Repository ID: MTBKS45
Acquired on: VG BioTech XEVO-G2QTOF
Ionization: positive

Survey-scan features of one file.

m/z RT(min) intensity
154.991 9.47 3.2e2
154.988 9.48 3.2e2
223.987 9.48 3.2e2
112.519 9.48 4.6e2
241.884 9.48 2.9e2
182.962 9.48 2.8e2
111.520 9.49 6.5e2
141.958 9.49 5.3e2
182.989 9.50 3.5e2
186.982 9.51 4.5e2
100.509 9.51 2.8e2
143.958 9.51 2.8e2
182.989 9.52 5.3e2
113.018 9.52 5.8e2
112.518 9.53 5.0e2
182.986 9.53 4.6e2
130.966 9.53 2.7e2
140.996 9.53 3.3e2
182.962 9.54 3.3e2
112.521 9.54 3.0e2
223.987 9.54 3.2e2
186.982 9.55 5.1e2
171.149 9.56 3.3e2
100.509 9.57 2.8e2
223.993 9.57 2.7e2
112.520 9.58 4.7e2
158.002 9.58 3.1e2
141.957 9.58 2.7e2
186.982 9.59 5.5e2
143.959 9.59 2.6e2
154.990 9.60 2.8e2
186.958 9.60 5.2e2
182.964 9.60 2.7e2
110.521 9.60 4.1e2
182.961 9.60 2.8e2
141.983 9.61 3.8e2
113.015 9.62 4.4e2
171.150 9.62 3.2e2
110.521 9.63 3.0e2
141.960 9.64 2.9e2
110.518 9.64 2.9e2
141.961 9.66 2.8e2
182.986 9.66 4.2e2
186.983 9.66 4.4e2
141.958 9.66 4.0e2
520.340 9.67 3.4e2
110.520 9.67 3.3e2
186.986 9.67 3.0e2
223.987 9.68 2.7e2
141.959 9.68 3.9e2
182.988 9.69 4.5e2
171.148 9.69 2.7e2
141.985 9.69 3.1e2
100.510 9.69 3.0e2
182.985 9.70 4.3e2
223.983 9.70 3.2e2
154.990 9.71 3.2e2
182.960 9.71 4.0e2
113.016 9.72 5.0e2
110.520 9.72 3.2e2
267.174 9.73 2.7e2
140.995 9.73 2.7e2
186.983 9.74 4.8e2
182.985 9.75 4.1e2
113.019 9.75 3.4e2
267.170 9.75 3.0e2
223.989 9.76 4.9e2
186.978 9.76 4.2e2
112.516 9.76 3.2e2
154.988 9.77 2.8e2
219.173 9.77 2.8e2
182.984 9.77 3.5e2
195.990 9.78 2.7e2
141.982 9.79 3.4e2
163.110 9.79 3.5e2
143.959 9.79 2.8e2
186.983 9.80 5.7e2
235.169 9.80 4.4e2
219.176 9.80 2.6e2
110.520 9.81 2.8e2
111.522 9.82 6.3e2
158.004 9.82 3.5e2
182.965 9.82 2.7e2
186.980 9.83 4.8e2
100.510 9.84 3.2e2
130.966 9.84 2.8e2
139.988 9.84 6.6e2
113.016 9.85 6.2e2
141.963 9.85 2.9e2
140.996 9.85 3.2e2
182.962 9.86 4.3e2
110.522 9.86 2.8e2
130.966 9.87 2.6e2
182.986 9.88 4.1e2
279.092 9.88 3.0e2
186.984 9.88 4.1e2
182.961 9.89 4.0e2
195.993 9.89 3.0e2
100.511 9.89 2.9e2
131.533 9.90 3.1e2
